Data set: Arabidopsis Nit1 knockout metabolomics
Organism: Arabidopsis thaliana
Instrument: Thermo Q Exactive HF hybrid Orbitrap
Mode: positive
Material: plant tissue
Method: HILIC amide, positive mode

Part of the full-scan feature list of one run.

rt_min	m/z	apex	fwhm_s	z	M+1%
6.18	245.132	1.3e6	2	-	-
6.19	608.159	1.3e6	2	-	-
6.20	374.145	5.0e6	3	1	22
6.20	422.163	2.7e6	3	-	-
6.20	239.113	1.0e6	6	-	-
6.20	159.124	2.2e6	3	-	-
6.21	86.060	1.5e6	2	-	-
6.22	192.752	4.7e6	3	-	-
6.22	199.461	4.5e6	7	-	-
6.23	87.068	4.2e6	8	-	-
6.23	395.112	3.3e6	5	-	-
6.23	381.841	2.5e6	6	-	-
6.23	400.743	2.4e6	2	-	-
6.23	98.029	2.4e6	5	-	-
6.23	98.031	1.9e6	5	-	-
6.23	152.038	3.9e6	6	-	-
6.23	199.071	1.8e6	6	-	-
6.23	86.060	1.7e6	5	-	-
6.23	642.405	1.1e6	6	-	-
6.24	98.277	1.9e6	5	-	-
6.24	146.542	1.4e6	3	-	-
6.25	67.205	2.3e6	5	-	-
6.25	65.130	1.1e6	5	-	-
6.25	178.126	6.7e6	4	-	-
6.25	196.112	6.6e6	6	-	-
6.25	114.091	4.2e6	8	-	-
6.25	589.176	3.4e6	4	-	-
6.25	65.129	2.7e6	4	-	-
6.25	98.279	1.9e6	5	-	-
6.26	196.014	7.1e6	6	-	-
6.26	88.076	4.5e6	5	-	-
6.26	422.162	1.6e6	3	-	-
6.26	200.064	1.6e6	6	-	-
6.27	196.822	4.6e6	3	-	-
6.27	195.310	4.6e6	4	-	-
6.27	389.001	2.4e6	2	-	-
6.27	393.257	2.1e6	4	-	-
6.29	310.165	5.8e6	3	2	53
6.29	215.087	2.9e6	8	-	-
6.29	364.124	1.7e6	2	-	-
6.29	400.746	1.7e6	2	-	-
6.30	195.313	2.1e6	3	-	-
6.30	196.819	2.0e6	3	-	-
6.30	196.016	2.9e6	3	-	-
6.30	473.202	1.2e6	2	-	-
6.30	86.060	1.1e6	4	-	-
6.31	196.089	1.8e6	3	-	-
6.31	192.755	1.3e6	5	-	-
6.32	88.076	7.7e6	3	-	-
6.32	199.464	1.2e6	2	-	-
6.32	145.050	1.2e6	3	-	-
6.33	256.139	8.9e6	4	1	10
6.33	239.113	5.7e6	4	-	-
6.33	313.132	5.1e6	4	1	14
6.33	507.164	2.3e6	3	1	14
6.33	85.028	1.6e6	3	-	-
6.33	283.133	1.4e6	11	-	-
6.33	192.106	1.3e6	1	-	-
6.33	326.127	1.3e6	3	-	-
6.34	151.079	6.1e6	3	1	7
6.34	487.193	6.0e6	2	1	23
6.34	150.055	5.9e6	3	1	14
6.34	215.151	5.4e6	3	1	11
6.34	168.066	3.8e6	3	-	-
6.34	508.188	1.6e6	3	-	-
6.34	163.060	1.2e6	3	-	-
6.35	205.101	7.4e6	3	1	10
6.35	400.157	3.1e6	3	1	15
6.35	408.115	2.8e6	2	-	-
6.35	180.102	1.8e6	3	-	-
6.36	619.277	7.4e6	4	1	32
6.36	814.333	4.4e6	4	1	47
6.36	207.138	2.6e6	3	1	22
6.36	473.202	2.6e6	3	1	19
6.36	231.134	1.1e6	3	-	-
6.37	88.076	8.8e6	7	1	5
6.37	152.057	5.0e6	3	1	5
6.37	347.114	5.0e6	3	1	11
6.37	308.150	2.2e6	3	2	44
6.37	163.133	2.1e6	31	-	-
6.38	506.224	1.5e6	3	1	24
6.38	483.165	3.9e6	2	1	18
6.38	158.081	1.4e6	14	-	-
6.39	403.118	2.4e6	2	1	19
6.39	483.074	1.3e6	2	1	22
6.39	492.244	1.2e6	5	1	26
6.40	309.157	5.3e6	3	2	34
6.40	210.088	1.7e6	4	-	-
6.41	429.077	6.4e6	11	1	13
6.41	413.103	5.7e6	9	1	14
6.41	146.064	5.0e6	15	-	-
6.41	608.160	4.3e6	10	1	24
6.41	76.076	2.7e6	2	-	-
6.41	374.203	2.6e6	3	1	13
6.41	150.113	2.2e6	4	-	-
6.41	197.173	1.8e6	32	-	-
6.41	502.171	1.7e6	3	1	27
6.42	207.069	2.1e6	4	-	-
6.42	385.107	1.5e6	3	1	15
6.42	232.120	1.1e6	13	-	-
6.43	76.076	4.5e6	1	-	-
6.43	358.150	4.1e6	4	-	-
6.43	492.208	1.6e6	3	1	27
6.43	199.189	1.1e6	31	-	-
6.44	340.161	4.0e6	2	1	11
6.44	255.113	3.5e6	8	-	-
6.44	611.161	2.9e6	4	1	32
6.44	118.086	2.8e6	8	-	-
6.44	84.045	1.4e6	14	-	-
6.44	326.145	1.3e6	2	-	-
6.44	548.192	1.2e6	2	-	-
6.44	158.118	1.2e6	2	-	-
6.44	102.128	1.6e6	16	1	5
6.45	76.076	5.1e6	3	1	4
6.45	231.171	1.5e6	4	1	12
6.45	194.154	1.3e6	32	1	15
6.46	116.071	1.5e6	4	-	-
6.47	443.160	3.6e6	3	1	20
6.47	333.156	1.7e6	2	1	17
6.47	104.107	1.2e6	13	-	-
6.47	638.217	1.0e6	3	1	30
6.47	465.097	8.5e6	2	1	22
6.47	130.050	3.3e6	17	-	-
6.47	218.046	3.2e6	14	-	-
6.47	660.153	2.1e6	2	1	35
6.47	230.187	1.3e6	3	-	-
6.47	266.103	1.3e6	3	1	13
6.47	407.160	1.2e6	3	1	14
6.48	144.982	1.1e6	13	-	-
6.48	341.174	1.1e6	4	-	-
6.49	74.097	1.9e6	9	1	4
6.50	359.218	1.5e6	3	1	20
6.50	160.133	3.9e6	5	1	9
6.50	177.106	2.1e6	5	1	9
6.50	490.229	1.1e6	6	1	30
6.52	216.086	4.0e6	16	1	13
6.52	74.097	2.1e6	2	-	-
6.52	174.113	1.2e6	4	-	-
6.52	212.103	1.1e6	5	-	-
6.53	483.165	2.5e6	3	1	19
6.53	146.165	2.4e6	5	-	-
6.53	358.208	1.5e6	2	-	-
6.53	203.223	1.5e6	2	-	-
6.53	245.059	2.6e6	2	1	7
6.53	181.053	2.5e6	3	-	-
6.53	130.098	2.0e6	4	1	6
6.53	391.091	1.8e6	2	-	-
6.53	397.173	1.6e6	2	-	-
6.53	190.108	1.5e6	7	1	9
6.53	285.123	1.5e6	2	-	-
6.54	213.091	6.6e6	2	-	-
6.54	330.176	5.3e6	2	1	15
6.54	285.148	4.2e6	2	1	10
6.54	118.086	3.0e6	12	1	11
6.54	249.087	2.3e6	2	1	8
6.54	151.097	1.8e6	3	-	-
6.54	129.066	1.8e6	2	-	-
6.54	438.198	1.7e6	2	1	20
6.54	104.107	1.4e6	2	-	-
6.54	313.150	1.2e6	2	-	-
6.54	156.113	1.1e6	14	-	-
6.54	349.088	1.1e6	3	-	-
6.54	147.077	1.0e6	3	-	-
6.55	441.179	3.9e6	2	1	22
6.55	464.168	2.4e6	2	1	23
6.55	442.219	2.4e6	2	-	-
6.55	193.126	1.9e6	2	-	-
6.55	88.282	1.4e6	2	-	-
6.55	175.039	1.3e6	2	-	-
6.55	382.161	1.3e6	2	-	-
6.55	147.044	1.0e6	3	-	-
6.55	155.034	1.1e6	3	-	-
6.56	118.065	2.3e6	26	-	-
6.56	700.282	2.2e6	2	1	32
6.56	73.065	2.1e6	3	-	-
6.56	356.146	1.2e6	3	-	-
6.57	381.140	8.1e6	3	1	18
6.57	184.116	7.7e6	3	1	11
6.57	96.081	7.4e6	3	1	6
6.57	234.098	5.6e6	3	1	10
6.57	138.128	4.6e6	3	1	9
6.57	136.112	4.2e6	3	1	10
6.57	185.123	4.1e6	3	1	14
6.57	103.538	3.4e6	3	-	-
6.57	539.177	2.3e6	2	1	22
6.57	103.541	2.0e6	3	-	-
6.57	63.026	1.9e6	3	-	-
6.57	170.100	1.6e6	3	-	-
6.57	134.097	1.5e6	2	-	-
6.57	110.097	1.5e6	3	-	-
6.57	63.027	1.3e6	3	-	-
6.58	180.069	2.0e6	2	-	-
6.59	358.150	4.0e6	4	1	16
6.59	203.130	1.4e6	9	-	-
6.59	382.173	1.1e6	2	1	21
6.60	179.107	2.7e6	4	1	12
6.61	443.298	6.3e6	2	1	22
6.62	524.177	2.8e6	5	1	32
6.62	355.118	1.8e6	4	1	24
6.62	490.193	1.3e6	3	1	24
